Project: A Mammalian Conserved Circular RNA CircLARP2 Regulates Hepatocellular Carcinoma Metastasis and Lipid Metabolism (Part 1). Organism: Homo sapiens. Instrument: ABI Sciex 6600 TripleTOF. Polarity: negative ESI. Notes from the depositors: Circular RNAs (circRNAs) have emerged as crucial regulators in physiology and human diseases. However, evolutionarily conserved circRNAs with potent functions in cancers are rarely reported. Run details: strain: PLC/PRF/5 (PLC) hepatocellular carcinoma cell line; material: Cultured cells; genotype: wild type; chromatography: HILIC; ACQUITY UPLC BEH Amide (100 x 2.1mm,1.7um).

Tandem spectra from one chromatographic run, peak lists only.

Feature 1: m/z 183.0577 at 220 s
|m/e|intensity|
|:-:|:-:|
|107.0484|50|
|109.0626|50|
|135.0415|50|
|136.0426|100|
|137.0508|50|
|165.0452|50|

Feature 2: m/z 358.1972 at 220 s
|m/e|intensity|
|:-:|:-:|
|70.9471|50|
|72.9421|75|
|72.9913|50|
|74.9381|50|
|87.9746|50|
|89.9707|100|
|92.9240|25|
|93.0351|50|
|94.9231|25|
|110.9150|50|
|121.0313|25|
|123.9487|25|
|125.9434|50|
|127.9413|25|
|130.0927|100|
|140.9721|50|
|142.9745|100|
|144.9724|75|
|223.0715|50|
|227.0683|50|
|229.1565|50|
|235.0735|50|
|241.0876|75|
|242.1776|50|
|253.0890|100|
|269.0800|50|
|285.0790|100|
|297.0672|50|

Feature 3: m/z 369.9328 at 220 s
|m/e|intensity|
|:-:|:-:|
|100.0096|15|
|119.0500|33|
|163.0421|13|
|206.0493|100|
|207.0489|4|
|218.0549|3|
|246.0480|9|
|263.0408|80|
|264.0422|11|

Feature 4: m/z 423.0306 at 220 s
|m/e|intensity|
|:-:|:-:|
|101.0394|50|
|134.0538|25|
|135.0480|25|
|145.0333|50|
|155.0105|25|
|155.0508|25|
|163.0475|25|
|181.0500|75|
|206.0412|25|
|207.0468|25|
|223.0001|25|
|241.0571|50|
|261.0482|25|
|261.0619|25|
|263.0363|25|
|279.0613|25|
|334.1790|25|
|351.1970|25|
|362.0950|25|
|363.0877|50|
|370.1122|100|
|371.0833|25|
|387.0592|75|
|423.0329|25|

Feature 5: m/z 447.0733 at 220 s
|m/e|intensity|
|:-:|:-:|
|59.0155|10|
|72.9433|2|
|87.9733|2|
|94.9792|2|
|117.0333|5|
|119.0515|2|
|134.9729|2|
|135.0447|2|
|140.9737|2|
|142.9677|5|
|145.0282|49|
|181.0538|5|
|193.9763|5|
|223.0064|24|
|237.0229|7|
|241.0135|5|
|247.0828|5|
|281.0059|10|
|291.0626|5|
|343.0579|7|
|359.0586|14|
|363.0903|5|
|369.0316|5|
|371.1103|5|
|387.0509|100|
|388.0467|7|
|405.0753|5|
|447.0691|63|

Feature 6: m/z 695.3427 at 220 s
|m/e|intensity|
|:-:|:-:|
|87.9681|33|
|92.9281|33|
|115.0339|33|
|140.9754|67|
|142.9728|33|
|193.9822|33|
|195.9815|100|
|281.2486|33|
|369.0209|33|
|387.0592|33|
|393.6525|33|
|409.9712|67|
|410.6515|33|
|411.9737|33|
|417.2295|33|
|426.3108|33|
|426.9812|67|
|428.3120|67|
|447.0691|33|
|461.9841|33|
|464.9668|33|
|488.4778|33|
|490.5110|33|
|505.1264|67|
|515.9783|33|
|516.9682|33|
|517.0001|33|
|549.1171|67|

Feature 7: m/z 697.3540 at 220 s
|m/e|intensity|
|:-:|:-:|
|115.0444|4|
|142.9728|1|
|152.9931|1|
|193.9822|3|
|195.9795|3|
|241.0069|3|
|241.0178|1|
|283.2646|1|
|411.9994|1|
|419.2267|1|
|419.2612|4|
|420.2573|1|
|428.3120|1|
|428.9724|1|
|430.9741|1|
|437.2538|1|
|463.9796|3|
|491.4762|1|
|493.4812|1|
|517.9719|1|
|518.9893|1|
|549.1237|1|
|571.9875|1|
|579.2829|1|
|581.3002|4|
|581.3240|3|
|695.3383|6|
|697.3554|100|

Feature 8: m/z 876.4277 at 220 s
|m/e|intensity|
|:-:|:-:|
|94.9217|5|
|115.0369|10|
|240.9982|5|
|419.2554|5|
|581.2935|5|
|695.3271|10|
|697.3480|100|
|697.4222|5|
|698.3353|5|
|698.3651|10|
|742.4019|5|
|876.4271|65|

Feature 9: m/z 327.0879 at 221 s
|m/e|intensity|
|:-:|:-:|
|43.0016|25|
|70.9459|50|
|72.9386|25|
|87.9734|50|
|101.0042|50|
|107.0470|25|
|119.0455|25|
|123.9441|25|
|123.9519|25|
|130.0864|25|
|135.0269|25|
|135.0432|25|
|140.9738|50|
|151.0234|100|
|163.0297|25|
|166.0306|50|
|167.0297|25|
|181.0502|25|
|207.0490|50|
|232.1293|25|
|240.0635|25|
|267.0075|25|

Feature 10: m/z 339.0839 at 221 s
|m/e|intensity|
|:-:|:-:|
|101.0056|33|
|172.0223|33|
|191.0151|67|
|207.0470|67|
|232.0222|33|
|249.0549|67|
|259.1336|33|
|278.0695|33|
|279.0545|67|
|279.0686|100|

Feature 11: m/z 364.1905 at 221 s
|m/e|intensity|
|:-:|:-:|
|130.0864|100|
|164.0702|20|
|197.1321|20|
|198.1198|20|
|207.0450|20|
|216.1358|20|
|273.1545|20|
|279.0803|20|
|284.2376|40|
|328.2235|60|

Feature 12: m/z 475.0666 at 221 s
|m/e|intensity|
|:-:|:-:|
|100.0040|3|
|135.0415|3|
|145.0283|24|
|146.0284|3|
|185.1666|3|
|189.0684|3|
|189.0858|3|
|267.0098|3|
|293.0102|7|
|293.0703|7|
|311.0124|3|
|395.0424|3|
|413.0414|7|
|413.0728|3|
|413.2556|3|
|413.2755|3|
|431.1961|7|
|431.2107|3|
|439.0130|3|
|439.0483|10|
|439.0660|3|
|439.2868|3|
|457.0476|100|
|458.0455|7|

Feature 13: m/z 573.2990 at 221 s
|m/e|intensity|
|:-:|:-:|
|140.9772|14|
|181.0369|14|
|193.9803|27|
|195.9718|14|
|305.9581|14|
|405.0529|14|
|543.3016|27|
|544.2911|14|
|555.2854|27|
|569.1015|27|
|569.1317|27|
|573.2926|100|

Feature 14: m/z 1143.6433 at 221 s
|m/e|intensity|
|:-:|:-:|
|577.0871|3|
|595.0919|17|
|595.2667|3|
|875.7872|3|
|876.4651|3|
|1143.6394|100|

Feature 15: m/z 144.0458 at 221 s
|m/e|intensity|
|:-:|:-:|
|144.0536|100|

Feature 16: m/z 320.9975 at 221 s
|m/e|intensity|
|:-:|:-:|
|42.9988|50|
|107.0441|50|
|119.0531|100|
|120.9757|50|
|130.0848|50|
|140.0178|50|
|144.8760|50|
|146.8633|100|
|146.8701|50|
|160.9694|100|
|163.0423|100|
|267.0121|100|
|285.0175|100|

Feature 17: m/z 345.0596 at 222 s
|m/e|intensity|
|:-:|:-:|
|57.0354|50|
|89.0216|50|
|92.9254|50|
|119.0470|100|
|145.0215|50|
|160.9694|50|
|163.0369|50|
|206.0474|50|
|267.0052|50|
|285.0199|100|

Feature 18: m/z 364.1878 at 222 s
|m/e|intensity|
|:-:|:-:|
|92.9254|50|
|103.0508|50|
|111.0231|50|
|130.0800|100|
|143.1157|50|
|151.0182|50|
|163.0315|50|
|184.0993|50|
|197.1222|50|
|207.0430|50|
|273.1615|50|
|275.0924|50|
|284.2281|100|
|290.1813|50|
|328.2159|100|
|334.1689|50|

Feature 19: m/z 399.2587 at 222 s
|m/e|intensity|
|:-:|:-:|
|73.0418|67|
|74.0262|100|
|99.0592|33|
|116.0716|67|
|119.0501|33|
|130.0784|33|
|149.0441|67|
|150.0528|33|
|169.0990|67|
|207.0450|33|
|216.0511|33|
|229.1503|33|
|253.0937|33|
|255.0871|33|
|282.1096|33|
|284.1334|100|
|284.2329|33|
|294.1032|33|
|298.2261|33|
|298.2431|33|
|311.1363|33|
|312.1061|33|
|312.7196|33|
|313.1098|33|
|356.0963|33|

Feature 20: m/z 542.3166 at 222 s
|m/e|intensity|
|:-:|:-:|
|130.0848|2|
|140.9738|5|
|142.9662|2|
|142.9830|2|
|186.0855|7|
|193.9823|5|
|195.9620|2|
|195.9777|2|
|247.9828|2|
|248.9773|2|
|284.2329|2|
|299.9758|2|
|305.9655|2|
|352.9849|5|
|354.9782|5|
|354.9941|5|
|356.9877|5|
|407.9767|2|
|411.2528|2|
|419.1867|2|
|454.2881|2|
|460.9853|2|
|485.3063|5|
|498.2908|100|
|499.2794|5|
|499.2982|5|
|524.3203|2|
|542.3097|18|

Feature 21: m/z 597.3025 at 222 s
|m/e|intensity|
|:-:|:-:|
|140.9805|6|
|152.9966|12|
|186.0874|6|
|193.9745|6|
|195.9718|12|
|197.9675|12|
|248.9662|6|
|250.9700|6|
|301.9772|6|
|302.9742|12|
|356.9691|6|
|370.9698|6|
|370.9942|12|
|389.0053|6|
|463.0058|12|
|464.9641|6|
|485.2878|6|
|498.2940|31|
|498.3065|25|
|499.2950|6|
|505.2342|6|
|505.2626|12|
|542.3129|12|
|597.3083|100|

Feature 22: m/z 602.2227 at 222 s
|m/e|intensity|
|:-:|:-:|
|152.9932|5|
|193.9784|5|
|260.7852|5|
|334.6931|5|
|406.9896|5|
|498.2845|10|
|505.2468|5|
|564.2514|100|
|565.2332|5|
|566.2491|34|
|597.0988|10|
|597.2980|26|
|598.3011|5|

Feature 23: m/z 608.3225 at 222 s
|m/e|intensity|
|:-:|:-:|
|87.9694|50|
|140.9722|50|
|142.9712|50|
|195.9757|100|
|268.7991|50|
|283.2577|100|
|284.7733|100|
|411.9683|50|
|419.2471|100|
|437.2483|50|
|437.2689|100|
|437.4922|50|
|438.4714|50|
|439.4930|50|
|464.9853|100|
|465.9766|50|
|521.2681|50|
|564.2347|100|
|564.2681|100|
|564.2881|50|
|566.2424|50|
|572.3543|50|
|573.3329|50|
|597.2946|100|
|602.3671|50|

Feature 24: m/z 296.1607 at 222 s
|m/e|intensity|
|:-:|:-:|
|114.0354|16|
|130.0655|16|
|144.0450|16|
|146.0606|32|
|164.0539|100|
|174.0573|63|
|183.1453|16|

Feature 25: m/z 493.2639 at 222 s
|m/e|intensity|
|:-:|:-:|
|115.0520|20|
|130.0831|40|
|130.0911|20|
|142.9778|40|
|144.9656|20|
|144.9758|20|
|146.9671|40|
|181.0519|40|
|195.9756|20|
|197.9713|20|
|199.9692|20|
|207.0529|20|
|214.1242|40|
|215.1267|20|
|225.0359|20|
|250.9654|20|
|252.9683|20|
|258.1121|80|
|266.1126|20|
|300.1728|20|
|303.9728|20|
|305.9677|20|
|307.9668|20|
|389.1797|20|
|413.2667|20|
|419.1318|20|
|419.1893|40|
|463.2595|100|

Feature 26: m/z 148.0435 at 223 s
|m/e|intensity|
|:-:|:-:|
|118.0219|100|

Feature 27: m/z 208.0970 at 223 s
|m/e|intensity|
|:-:|:-:|
|43.0200|11|
|79.9567|100|
|80.9650|16|
|80.9726|5|
|84.0421|5|
|84.0537|5|
|88.0379|11|
|106.0375|5|
|119.0515|11|
|124.0097|5|
|136.0705|5|

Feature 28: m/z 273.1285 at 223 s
|m/e|intensity|
|:-:|:-:|
|42.0012|33|
|46.9990|33|
|74.0238|67|
|74.0298|67|
|82.0637|33|
|91.0535|33|
|94.9258|33|
|96.9586|33|
|97.0389|33|
|111.0512|33|
|112.0484|100|
|114.0564|33|
|126.0901|33|
|127.0465|33|
|130.0879|33|
|136.0820|67|
|143.1224|100|
|157.0906|33|
|158.0324|67|
|180.0569|33|
|208.0854|33|

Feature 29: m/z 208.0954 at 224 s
|m/e|intensity|
|:-:|:-:|
|44.0146|3|
|79.9580|100|
|80.9625|5|
|88.0393|4|
|107.0528|4|

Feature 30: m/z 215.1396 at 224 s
|m/e|intensity|
|:-:|:-:|
|74.0226|25|
|79.9542|75|
|84.0447|25|
|96.9586|25|
|111.0512|25|
|116.0686|25|
|124.0066|50|
|171.1498|25|
|208.0651|100|

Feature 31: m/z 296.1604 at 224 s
|m/e|intensity|
|:-:|:-:|
|42.9988|50|
|80.9587|50|
|114.0354|50|
|127.0845|50|
|144.1176|50|
|146.8666|100|
|164.0647|100|
|164.0719|50|
|186.1295|50|
|197.1241|100|
|279.1365|50|

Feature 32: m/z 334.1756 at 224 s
|m/e|intensity|
|:-:|:-:|
|41.9930|33|
|72.9422|33|
|113.0412|33|
|125.0682|33|
|129.0371|67|
|130.0879|33|
|144.8624|67|
|147.0489|33|
|164.0557|100|
|164.0701|67|
|171.1149|33|
|172.0425|33|
|186.1219|67|
|207.0469|33|
|227.0620|33|
|248.1353|33|
|278.0905|33|
|334.1739|33|

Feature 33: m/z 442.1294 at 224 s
|m/e|intensity|
|:-:|:-:|
|70.9471|3|
|72.9938|3|
|135.0464|5|
|163.0404|8|
|181.0539|100|
|182.0478|3|
|248.9771|3|
|260.0753|5|
|354.1472|3|
|370.1042|3|
|404.1653|3|
|406.2046|3|
|442.1332|5|

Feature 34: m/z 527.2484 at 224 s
|m/e|intensity|
|:-:|:-:|
|129.0962|7|
|180.0664|43|
|181.0501|46|
|186.1314|13|
|193.9803|7|
|216.0593|7|
|221.0990|7|
|257.1310|7|
|266.1195|13|
|267.0717|13|
|289.1218|7|
|309.1096|7|
|328.1649|13|
|391.1142|7|
|442.1361|7|
|453.2373|7|
|453.2493|7|
|483.2066|7|
|491.2863|7|
|497.2341|100|
|509.1516|7|
|509.2245|7|
|527.2552|26|

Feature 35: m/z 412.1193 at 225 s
|m/e|intensity|
|:-:|:-:|
|70.9423|20|
|88.0379|20|
|89.9667|20|
|96.9614|20|
|101.0041|40|
|108.9174|20|
|127.9413|20|
|138.9706|20|
|140.9804|20|
|142.9711|80|
|143.1140|40|
|144.9605|20|
|144.9707|40|
|148.8709|20|
|178.0808|20|
|180.0626|20|
|180.9745|20|
|189.0355|20|
|195.9776|40|
|197.9694|40|
|198.9849|20|
|207.0449|60|
|247.0299|20|
|248.0734|40|
|262.0755|20|
|264.0605|20|
|305.0738|40|
|412.1250|100|

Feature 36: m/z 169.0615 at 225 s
|m/e|intensity|
|:-:|:-:|
|42.0058|100|
|81.9555|50|
|88.0419|50|

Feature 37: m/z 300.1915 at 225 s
|m/e|intensity|
|:-:|:-:|
|59.0122|15|
|73.0454|22|
|74.0274|22|
|78.9522|7|
|80.9676|7|
|87.9733|7|
|88.0379|68|
|89.0255|7|
|92.9281|15|
|94.9190|15|
|96.9628|68|
|97.0361|7|
|100.0377|7|
|101.0253|15|
|110.0583|7|
|115.0535|22|
|129.1010|15|
|138.9739|57|
|143.1207|22|
|147.0489|15|
|164.0665|22|
|169.0953|15|
|177.1107|15|
|180.0682|15|
|180.9782|22|
|198.9869|100|
|211.1409|22|
|256.1990|15|

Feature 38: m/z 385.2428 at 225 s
|m/e|intensity|
|:-:|:-:|
|74.0274|67|
|88.0406|100|
|112.0231|33|
|113.0681|17|
|115.0896|83|
|116.0519|17|
|120.9726|17|
|127.0496|33|
|129.1010|67|
|130.0911|67|
|143.1207|33|
|157.1311|33|
|159.0781|17|
|164.0683|17|
|166.0848|17|
|183.1053|17|
|185.0518|17|
|187.1008|17|
|194.1172|33|
|197.1261|17|
|199.1792|17|
|200.1342|33|
|227.0725|33|
|228.1664|33|
|242.1798|33|
|341.2490|67|
|341.2593|50|
|385.2396|50|

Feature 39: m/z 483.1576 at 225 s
|m/e|intensity|
|:-:|:-:|
|88.0366|3|
|107.0499|3|
|116.0307|3|
|129.0978|3|
|154.0272|3|
|163.0350|3|
|166.0848|3|
|173.0854|3|
|178.0863|3|
|180.0663|16|
|222.0381|5|
|222.0779|100|
|223.0757|8|
|230.0529|3|
|248.0689|3|
|260.0752|13|
|266.2249|3|
|299.1074|3|
|311.1088|3|
|312.0811|3|
|341.2567|3|
|385.2368|8|
|385.2506|3|
|403.1827|3|
|447.1969|3|
|448.0560|3|
|483.1632|8|

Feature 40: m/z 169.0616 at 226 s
|m/e|intensity|
|:-:|:-:|
|42.0003|100|
|56.0549|50|
|79.9542|50|
|88.0379|50|

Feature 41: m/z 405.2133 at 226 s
|m/e|intensity|
|:-:|:-:|
|74.0226|75|
|78.9560|25|
|82.0687|25|
|87.0532|75|
|87.0611|50|
|88.0406|25|
|127.0433|25|
|141.1006|50|
|145.0536|25|
|145.0654|50|
|146.0589|25|
|150.0321|25|
|163.0386|25|
|164.0665|50|
|164.9766|50|
|169.0569|25|
|169.0953|50|
|172.0867|25|
|172.1107|100|
|186.1161|25|
|198.9492|25|
|199.9613|50|
|213.0974|25|
|217.0973|50|
|242.1164|75|
|242.1295|75|
|273.1659|100|
|361.2212|75|

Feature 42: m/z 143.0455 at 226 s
|m/e|intensity|
|:-:|:-:|
|79.9605|100|

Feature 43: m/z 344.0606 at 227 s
|m/e|intensity|
|:-:|:-:|
|43.0015|25|
|74.0250|62|
|92.9294|25|
|94.9230|15|
|107.0455|10|
|108.0495|10|
|111.0526|10|
|116.0655|10|
|120.9772|100|
|125.0713|15|
|129.0642|10|
|130.0863|25|
|142.0334|20|
|175.9998|15|
|180.0625|41|
|214.1509|20|
|222.0799|38|
|228.1706|15|
|235.1467|25|
|248.0688|25|
|252.1733|25|
|256.2057|15|
|258.9207|15|
|282.0479|30|
|284.1568|31|
|296.1596|25|
|300.0583|15|
|326.0402|15|

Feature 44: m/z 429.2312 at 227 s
|m/e|intensity|
|:-:|:-:|
|73.0394|13|
|74.0298|39|
|88.0366|13|
|106.0462|13|
|115.0896|26|
|116.0685|39|
|120.9741|26|
|129.0642|26|
|130.0606|13|
|130.0927|26|
|165.0740|13|
|180.0644|13|
|186.0758|13|
|194.1093|13|
|214.1570|26|
|215.1411|13|
|222.0778|26|
|224.9368|13|
|228.1727|26|
|282.0503|26|
|299.2119|26|
|317.1129|26|
|333.0855|39|
|341.2514|26|
|385.2091|100|
|399.2114|26|
|399.2311|51|
|429.2343|26|

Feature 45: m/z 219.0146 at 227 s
|m/e|intensity|
|:-:|:-:|
|43.0006|33|
|119.0423|33|
|131.0818|33|
|131.0930|33|
|135.0479|33|
|144.8691|67|
|163.0385|67|
|163.0493|100|
|181.0519|67|

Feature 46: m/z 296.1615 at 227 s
|m/e|intensity|
|:-:|:-:|
|42.9988|25|
|61.9880|100|
|74.0238|50|
|100.9998|25|
|101.0111|25|
|111.0230|25|
|112.0350|25|
|113.0711|25|
|116.9330|25|
|120.9741|25|
|130.0879|50|
|131.0914|50|
|137.0326|25|
|139.0434|25|
|143.1156|25|
|144.1226|50|
|146.8649|25|
|164.0430|25|
|164.0664|50|
|175.0169|25|
|176.0613|25|
|180.0682|50|
|188.0321|25|
|197.1260|75|
|214.9000|25|
|230.1125|25|
|241.1072|25|
|258.9253|75|

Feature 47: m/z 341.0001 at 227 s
|m/e|intensity|
|:-:|:-:|
|42.9978|29|
|43.0015|14|
|59.0144|14|
|85.0096|14|
|92.9186|14|
|92.9280|58|
|101.0026|29|
|114.0548|14|
|119.0515|29|
|120.9694|14|
|135.0414|14|
|146.8665|14|
|148.8674|43|
|150.8627|14|
|159.0426|14|
|163.0385|29|
|177.0527|14|
|181.0519|89|
|182.0572|14|
|195.0737|14|
|198.9511|14|
|207.0529|72|
|214.9041|14|
|224.9431|43|
|234.0491|29|
|258.9230|98|
|322.9850|100|
|340.9971|43|

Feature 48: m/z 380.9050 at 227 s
|m/e|intensity|
|:-:|:-:|
|42.9988|22|
|43.0052|6|
|116.9254|11|
|144.8725|11|
|146.8631|17|
|146.8717|6|
|148.8588|6|
|158.8442|6|
|180.0550|6|
|181.0481|17|
|181.0670|6|
|191.0849|6|
|241.0854|6|
|258.9185|11|
|260.9074|6|
|274.8755|6|
|299.1414|11|
|318.8894|100|
|319.8813|11|
|341.0775|6|
|341.1009|11|
|343.0682|6|
|343.1203|17|
|344.9865|6|
|362.8868|22|

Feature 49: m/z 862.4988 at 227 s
|m/e|intensity|
|:-:|:-:|
|127.0512|2|
|145.0586|4|
|178.0844|2|
|240.0437|2|
|281.2320|2|
|339.1936|2|
|345.1927|2|
|431.1957|4|
|431.2074|2|
|580.2233|2|
|580.2504|6|
|594.5362|2|
|598.5137|2|
|610.5154|4|
|791.3897|2|
|791.4411|2|
|803.4282|8|
|803.4600|2|
|814.3821|4|
|862.4891|100|

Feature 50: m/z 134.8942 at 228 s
|m/e|intensity|
|:-:|:-:|
|78.9610|3|
|97.9309|3|
|99.9281|100|

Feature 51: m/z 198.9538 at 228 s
|m/e|intensity|
|:-:|:-:|
|40.0208|50|
|42.9988|100|
|56.0159|25|
|59.0155|25|
|61.9836|25|
|61.9914|25|
|74.0226|75|
|78.9572|25|
|99.9267|25|
|111.0511|25|
|116.9269|50|
|137.0343|25|
|161.8405|25|
|163.8271|50|
